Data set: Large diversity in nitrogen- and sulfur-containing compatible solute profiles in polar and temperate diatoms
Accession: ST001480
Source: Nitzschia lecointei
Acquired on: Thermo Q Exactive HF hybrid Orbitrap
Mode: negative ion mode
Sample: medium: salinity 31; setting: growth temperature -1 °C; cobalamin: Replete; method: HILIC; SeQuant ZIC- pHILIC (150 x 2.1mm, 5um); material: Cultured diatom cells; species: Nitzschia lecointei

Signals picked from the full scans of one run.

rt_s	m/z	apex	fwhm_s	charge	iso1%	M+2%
375	115.075	1.8e5	86	-	-	-
375	235.954	1.0e5	6	-	-	-
376	82.029	3.5e5	4	-	-	-
376	60.978	2.1e5	27	-	-	-
376	112.998	1.2e5	6	-	-	-
376	78.966	1.1e5	6	-	-	-
377	297.154	1.0e5	11	-	-	-
378	60.967	4.2e5	7	-	-	-
378	199.170	3.0e5	40	-	-	-
378	73.028	1.8e5	13	-	-	-
378	91.021	1.5e5	30	-	-	-
378	115.003	1.4e5	8	-	-	-
379	61.003	2.5e5	18	-	-	-
379	141.001	1.9e5	40	-	-	-
379	61.010	1.6e5	52	-	-	-
379	283.637	9.6e4	24	-	-	-
380	277.145	1.3e5	11	-	-	-
380	217.108	1.1e5	11	-	-	-
380	209.969	1.1e5	9	-	-	-
380	99.925	1.1e5	19	-	-	-
380	293.176	8.8e4	5	-	-	-
381	60.956	3.1e5	13	-	-	-
381	206.163	1.3e5	10	-	-	-
383	137.035	1.1e5	8	-	-	-
384	214.081	2.5e5	38	-	-	-
385	91.029	5.8e5	14	-	-	-
385	96.976	4.7e5	213	-	-	-
385	105.045	3.5e5	6	-	-	-
385	60.973	1.8e5	32	-	-	-
385	148.952	1.6e5	77	-	-	-
385	96.984	1.2e5	16	-	-	-
385	88.003	1.1e5	8	-	-	-
386	130.040	4.2e5	4	-	-	-
386	120.056	3.9e5	7	-	-	-
386	171.067	3.6e5	6	-	-	-
386	118.040	3.0e5	6	-	-	-
386	133.051	2.9e5	10	-	-	-
386	131.035	2.4e5	11	-	-	-
386	159.067	2.3e5	8	-	-	-
386	157.051	2.2e5	7	-	-	-
386	186.078	2.0e5	12	-	-	-
386	147.067	1.9e5	7	-	-	-
386	146.072	1.8e5	12	-	-	-
386	110.035	1.5e5	11	-	-	-
386	125.994	1.3e5	10	-	-	-
386	189.078	1.1e5	8	-	-	-
387	87.008	9.5e4	12	-	-	-
388	61.017	2.4e5	15	-	-	-
390	82.040	5.9e5	11	-	-	-
390	65.013	4.3e5	17	-	-	-
390	138.067	1.3e5	7	-	-	-
390	61.005	2.6e5	29	-	-	-
390	138.019	1.1e5	6	-	-	-
390	106.980	9.4e4	12	-	-	-
391	152.986	1.9e5	32	-	-	-
391	135.030	1.4e5	19	-	-	-
391	272.884	1.3e5	32	-	-	-
391	88.039	1.1e5	7	-	-	-
393	73.028	1.5e5	24	-	-	-
393	214.082	1.4e5	6	-	-	-
394	227.490	2.0e5	48	-	-	-
395	60.958	1.5e5	7	-	-	-
396	115.039	1.5e5	24	-	-	-
396	123.901	1.4e5	32	-	-	-
397	239.140	1.2e5	8	-	-	-
398	137.940	4.4e5	182	-	-	-
398	60.979	2.4e5	10	-	-	-
398	78.966	1.1e5	15	-	-	-
399	160.061	4.0e5	24	-	-	-
399	61.027	3.0e5	18	-	-	-
399	102.055	1.4e5	42	-	-	-
399	80.011	1.2e5	7	-	-	-
399	114.019	1.0e5	15	-	-	-
400	92.049	1.8e5	30	-	-	-
400	165.019	1.5e5	23	-	-	-
400	109.941	1.3e5	29	-	-	-
401	61.036	2.8e5	14	-	-	-
401	238.128	1.1e5	7	-	-	-
403	150.017	1.1e5	9	-	-	-
403	101.023	9.9e4	6	-	-	-
404	61.115	5.6e5	60	-	-	-
404	213.074	2.2e5	10	-	-	-
404	84.008	1.9e5	67	-	-	-
404	164.035	1.6e5	32	-	-	-
404	72.992	1.1e5	7	-	-	-
405	252.884	4.4e5	9	-	-	-
406	89.023	1.2e5	12	-	-	-
407	254.882	5.3e5	8	-	-	-
408	82.040	4.4e5	7	-	-	-
408	206.163	1.1e5	16	-	-	-
410	134.035	6.4e5	5	-	-	-
410	118.040	6.4e5	5	-	-	-
410	157.051	6.1e5	5	-	-	-
410	171.067	6.1e5	7	-	-	-
410	159.067	6.1e5	5	-	-	-
410	124.051	5.9e5	5	-	-	-
410	65.997	4.9e5	10	-	-	-
410	138.066	4.8e5	5	-	-	-
410	122.035	4.8e5	5	-	-	-
410	99.019	4.4e5	6	-	-	-
410	95.024	4.2e5	5	-	-	-
410	147.067	4.2e5	5	-	-	-
410	175.062	4.0e5	5	-	-	-
410	177.078	4.0e5	4	-	-	-
410	108.019	3.8e5	5	-	-	-
410	86.024	3.6e5	6	-	-	-
410	100.039	1.1e5	11	-	-	-
411	220.767	2.0e5	12	-	-	-
411	114.019	1.9e5	13	-	-	-
411	101.060	1.7e5	75	-	-	-
412	61.027	2.8e5	19	-	-	-
412	61.005	1.9e5	10	-	-	-
412	96.008	1.2e5	13	-	-	-
413	60.869	5.4e5	53	-	-	-
415	455.870	2.7e5	33	-	-	-
415	227.487	2.3e5	31	-	-	-
416	61.027	3.2e5	21	-	-	-
416	348.878	1.3e5	6	-	-	-
416	301.804	7.7e4	9	-	-	-
418	196.028	1.3e5	12	-	-	-
419	459.866	2.4e5	27	-	-	-
420	114.935	5.5e5	6	-	-	-
420	169.849	3.4e5	64	-	-	-
420	203.903	2.7e5	30	-	-	-
420	92.049	1.7e5	42	-	-	-
420	87.044	1.6e5	52	-	-	-
420	219.898	1.6e5	7	-	-	-
422	61.017	3.9e5	14	-	-	-
423	222.765	4.3e5	52	-	-	-
423	392.820	2.1e5	42	-	-	-
423	172.957	1.1e5	7	-	-	-
424	299.685	3.7e5	57	-	-	-
424	60.957	3.1e5	39	-	-	-
424	475.861	2.0e5	9	-	-	-
424	330.885	2.0e5	36	-	-	-
424	346.880	1.5e5	16	-	-	-
425	162.840	5.0e5	33	-	-	-
425	179.844	3.8e5	51	-	-	-
425	61.027	3.1e5	26	-	-	-
425	61.010	2.0e5	22	-	-	-
425	130.040	1.9e5	7	-	-	-
425	157.051	1.8e5	7	-	-	-
425	114.019	1.3e5	7	-	-	-
426	114.935	5.5e5	10	-	-	-
426	61.036	2.8e5	31	-	-	-
426	207.899	2.6e5	31	-	-	-
427	64.000	1.8e5	15	-	-	-
428	205.901	4.5e5	33	-	-	-
428	181.842	3.5e5	47	-	-	-
428	457.868	3.1e5	33	-	-	-
428	171.067	1.8e5	7	-	-	-
428	227.202	1.2e5	7	-	-	-
429	68.013	3.9e5	7	-	-	-
429	148.952	1.2e5	17	-	-	-
429	184.007	1.0e5	6	-	-	-
430	167.851	2.8e5	41	-	-	-
430	304.681	2.1e5	52	-	-	-
430	96.008	2.0e5	19	-	-	-
430	219.898	1.7e5	22	-	-	-
430	214.081	2.3e5	9	-	-	-
430	220.767	1.8e5	36	-	-	-
431	390.822	1.9e5	23	-	-	-
432	332.883	2.5e5	13	-	-	-
432	196.028	1.3e5	15	-	-	-
434	158.844	4.4e5	38	-	-	-
434	471.864	1.8e5	33	-	-	-
435	154.087	1.7e5	45	-	-	-
436	96.984	1.0e5	10	-	-	-
436	283.638	8.7e4	12	-	-	-
437	114.935	5.5e5	11	-	-	-
437	227.490	2.2e5	30	-	-	-
437	206.163	1.4e5	10	-	-	-
439	307.678	1.9e5	42	-	-	-
439	95.024	1.2e5	11	-	-	-
439	148.952	1.1e5	13	-	-	-
440	61.005	2.1e5	4	-	-	-
440	233.932	1.9e5	20	-	-	-
440	475.860	1.9e5	16	-	-	-
440	87.044	1.5e5	28	-	-	-
440	348.878	1.1e5	14	-	-	-
441	176.849	2.4e5	36	-	-	-
441	141.001	2.0e5	26	-	-	-
442	61.004	6.4e5	7	-	-	-
442	145.051	6.4e5	4	-	-	-
442	92.024	5.9e5	4	-	-	-
442	136.051	5.3e5	6	-	-	-
442	130.086	4.8e5	34	-	-	-
442	120.056	4.5e5	5	-	-	-
442	148.051	4.5e5	6	-	-	-
442	105.045	4.4e5	7	-	-	-
442	163.062	3.8e5	9	-	-	-
442	130.040	3.5e5	11	-	-	-
442	171.067	3.4e5	12	-	-	-
442	157.051	3.3e5	9	-	-	-
442	122.035	3.0e5	8	-	-	-
442	224.763	3.0e5	46	-	-	-
442	150.066	2.8e5	10	-	-	-
442	68.013	2.6e5	10	-	-	-
443	60.974	2.0e5	29	-	-	-
443	61.009	1.6e5	22	-	-	-
443	306.678	1.6e5	38	-	-	-
444	180.827	6.5e5	35	-	-	-
444	184.822	6.4e5	44	-	-	-
444	221.896	2.8e5	35	-	-	-
444	473.862	2.6e5	19	-	-	-
444	223.894	1.5e5	38	-	-	-
445	121.051	4.2e5	6	-	-	-
445	118.040	3.6e5	13	-	-	-
445	133.051	2.7e5	12	-	-	-
446	60.947	3.8e5	7	-	-	-
447	146.045	1.8e5	14	-	-	-
447	358.874	1.2e5	8	-	-	-
448	60.968	1.4e5	5	-	-	-
448	332.860	1.2e5	14	-	-	-
449	254.882	5.1e5	29	-	-	-
449	252.884	4.9e5	14	-	-	-
449	60.957	2.8e5	14	-	-	-
449	218.896	2.5e5	17	-	-	-
450	227.487	2.3e5	26	-	-	-
450	129.038	1.8e5	12	-	-	-
451	390.822	1.6e5	12	-	-	-
451	88.039	9.7e4	7	-	-	-
452	256.910	3.2e5	9	-	-	-
452	194.906	2.0e5	10	-	-	-
452	171.847	1.2e5	13	-	-	-
453	258.908	3.3e5	7	-	-	-
453	61.005	2.6e5	5	-	-	-
453	302.683	1.7e5	28	-	-	-
453	90.970	1.3e5	20	-	-	-
454	60.978	2.4e5	15	-	-	-
454	61.018	1.7e5	5	-	-	-
454	182.840	9.8e4	8	-	-	-
455	60.967	3.5e5	12	-	-	-
455	60.981	2.4e5	5	-	-	-
456	61.027	2.6e5	14	-	-	-
456	196.028	1.2e5	13	-	-	-
457	583.127	1.7e5	5	-	-	-
458	114.935	5.6e5	6	-	-	-
458	100.985	1.6e5	42	-	-	-
458	111.055	1.5e5	11	-	-	-
459	301.805	8.3e4	11	-	-	-
460	325.185	1.1e5	6	-	-	-
461	91.021	1.3e5	33	-	-	-
461	115.003	9.4e4	8	-	-	-
463	61.027	3.4e5	34	-	-	-
464	254.928	3.8e5	13	-	-	-
464	439.054	1.5e5	16	-	-	-
464	176.983	3.6e5	20	-	-	-
464	129.038	1.8e5	20	-	-	-
464	108.056	1.4e5	6	-	-	-
465	68.013	3.2e5	13	-	-	-
465	214.081	2.1e5	24	-	-	-
465	74.024	1.7e5	5	-	-	-
465	220.767	1.3e5	13	-	-	-
465	111.019	1.1e5	11	-	-	-
466	61.017	3.3e5	4	-	-	-
466	60.957	3.1e5	22	-	-	-
466	131.083	2.0e5	20	-	-	-
467	65.013	6.7e5	7	-	-	-
467	92.024	5.7e5	6	-	-	-
467	131.035	4.9e5	6	-	-	-
467	120.056	4.7e5	10	-	-	-
467	105.045	4.5e5	9	-	-	-
467	130.040	3.6e5	12	-	-	-
467	171.067	3.5e5	5	-	-	-
467	123.055	3.4e5	12	-	-	-
467	133.051	3.2e5	6	-	-	-
467	150.067	2.8e5	17	-	-	-
467	111.055	2.7e5	7	-	-	-
467	159.067	2.6e5	5	-	-	-
467	124.051	2.6e5	8	-	-	-
467	186.078	2.6e5	9	-	-	-
467	110.035	2.4e5	10	-	-	-
467	122.035	2.1e5	6	-	-	-
467	162.067	2.0e5	13	-	-	-
467	60.967	2.0e5	4	-	-	-
467	147.067	1.9e5	6	-	-	-
467	143.107	1.7e5	21	-	-	-
467	146.072	1.7e5	6	-	-	-
467	96.056	1.7e5	9	-	-	-
467	164.035	1.5e5	12	-	-	-
467	114.019	1.4e5	13	-	-	-
467	141.001	1.4e5	30	-	-	-
467	198.078	1.2e5	6	-	-	-
468	60.869	5.3e5	23	-	-	-
468	61.115	5.0e5	49	-	-	-
468	73.028	1.9e5	41	-	-	-
468	61.005	1.6e5	6	-	-	-
468	189.078	1.2e5	7	-	-	-
469	114.935	4.2e5	20	-	-	-
471	227.485	2.1e5	20	-	-	-
471	90.970	1.8e5	5	-	-	-
472	226.054	2.0e5	70	-	-	-
472	121.028	1.8e5	45	-	-	-
472	151.062	1.4e5	24	-	-	-
472	72.992	1.1e5	10	-	-	-
473	96.959	5.8e5	92	-	-	-
473	61.009	1.5e5	6	-	-	-
473	96.984	1.3e5	50	-	-	-
474	82.029	4.3e5	14	-	-	-
474	102.055	2.7e5	16	-	-	-
474	95.024	2.3e5	13	-	-	-
474	114.019	1.9e5	23	-	-	-
474	346.872	1.6e5	12	-	-	-
475	92.049	1.4e5	26	-	-	-
476	61.998	2.0e5	5	-	-	-
476	100.985	1.3e5	12	-	-	-
476	256.910	1.0e5	7	-	-	-
476	96.056	9.5e4	8	-	-	-
477	257.734	3.3e5	12	-	-	-
477	152.048	1.7e5	8	-	-	-
477	87.044	1.5e5	12	-	-	-
477	91.021	1.3e5	9	-	-	-
477	261.729	9.4e4	7	-	-	-
478	60.869	5.3e5	28	-	-	-
478	325.185	1.2e5	12	-	-	-
478	176.817	1.2e5	13	-	-	-
479	123.901	3.0e5	19	-	-	-
479	259.732	2.6e5	8	-	-	-
479	348.870	1.5e5	10	-	-	-
480	60.967	2.7e5	11	-	-	-
480	272.082	1.4e5	10	-	-	-
481	159.067	2.7e5	14	-	-	-
481	144.056	2.0e5	15	-	-	-
481	215.781	1.9e5	15	-	-	-
481	172.062	1.8e5	11	-	-	-
481	206.163	8.6e4	7	-	-	-
482	60.982	5.6e5	7	-	-	-
482	211.786	1.4e5	10	-	-	-
483	213.784	2.3e5	12	-	-	-
483	125.899	1.1e5	18	-	-	-
484	178.815	2.1e5	15	-	-	-
485	61.036	1.7e5	13	-	-	-
485	96.008	1.6e5	65	-	-	-
486	95.024	2.1e5	13	-	-	-
486	186.078	1.8e5	16	-	-	-
486	111.055	1.7e5	19	-	-	-
486	99.019	1.7e5	11	-	-	-
486	64.000	1.3e5	38	-	-	-
486	89.023	1.3e5	6	-	-	-
486	328.968	1.1e5	7	-	-	-
487	121.051	4.0e5	11	-	-	-
487	61.027	2.6e5	21	-	-	-
487	137.891	1.9e5	30	-	-	-
487	110.035	1.7e5	16	-	-	-
487	311.169	1.2e5	16	-	-	-
489	514.128	2.0e5	11	-	-	-
489	72.992	1.1e5	11	-	-	-
490	114.935	3.3e5	21	-	-	-
490	165.019	2.6e5	25	-	-	-
490	173.083	1.6e5	15	-	-	-
490	256.910	1.6e5	16	-	-	-
490	108.056	8.9e4	9	-	-	-
490	145.051	6.2e5	4	-	-	-
490	120.056	5.0e5	9	-	-	-
490	92.024	4.8e5	8	-	-	-
490	171.831	4.7e5	26	-	-	-
490	68.013	4.1e5	6	-	-	-
490	131.035	3.9e5	9	-	-	-
490	105.045	3.9e5	10	-	-	-
490	171.067	3.9e5	8	-	-	-
490	81.045	3.6e5	5	-	-	-
490	157.051	3.4e5	6	-	-	-
490	136.051	3.3e5	12	-	-	-
490	118.040	3.2e5	5	-	-	-
490	122.035	3.0e5	5	-	-	-
490	134.035	3.0e5	14	-	-	-
490	150.066	2.9e5	10	-	-	-
490	133.051	2.8e5	8	-	-	-
490	107.024	2.5e5	13	-	-	-
490	124.051	2.3e5	14	-	-	-
490	147.067	2.2e5	20	-	-	-
490	258.908	1.9e5	16	-	-	-
490	175.062	1.9e5	12	-	-	-
490	148.952	1.5e5	17	-	-	-
490	137.035	1.4e5	7	-	-	-
490	88.003	1.4e5	22	-	-	-
490	177.078	1.4e5	13	-	-	-
490	162.067	1.3e5	14	-	-	-
490	97.040	1.3e5	10	-	-	-
490	173.828	1.3e5	8	-	-	-
490	111.019	1.1e5	11	-	-	-
492	130.040	4.1e5	5	-	-	-
492	132.899	2.8e5	41	-	-	-
492	146.072	2.2e5	5	-	-	-
492	170.833	1.7e5	12	-	-	-
492	84.008	1.6e5	19	-	-	-
492	121.040	1.0e5	6	-	-	-
492	270.112	5.0e5	26	-	-	-
492	161.045	1.1e5	12	-	-	-
493	96.976	3.1e5	12	-	-	-
493	203.082	2.3e5	23	-	-	-
493	146.045	2.2e5	35	-	-	-
493	164.035	2.1e5	21	-	-	-
493	369.065	1.7e5	17	-	-	-
493	256.094	1.3e5	12	-	-	-
493	115.039	8.3e4	12	-	-	-
494	60.957	2.7e5	18	-	-	-
494	583.128	2.0e5	18	-	-	-
494	88.987	1.6e5	45	-	-	-
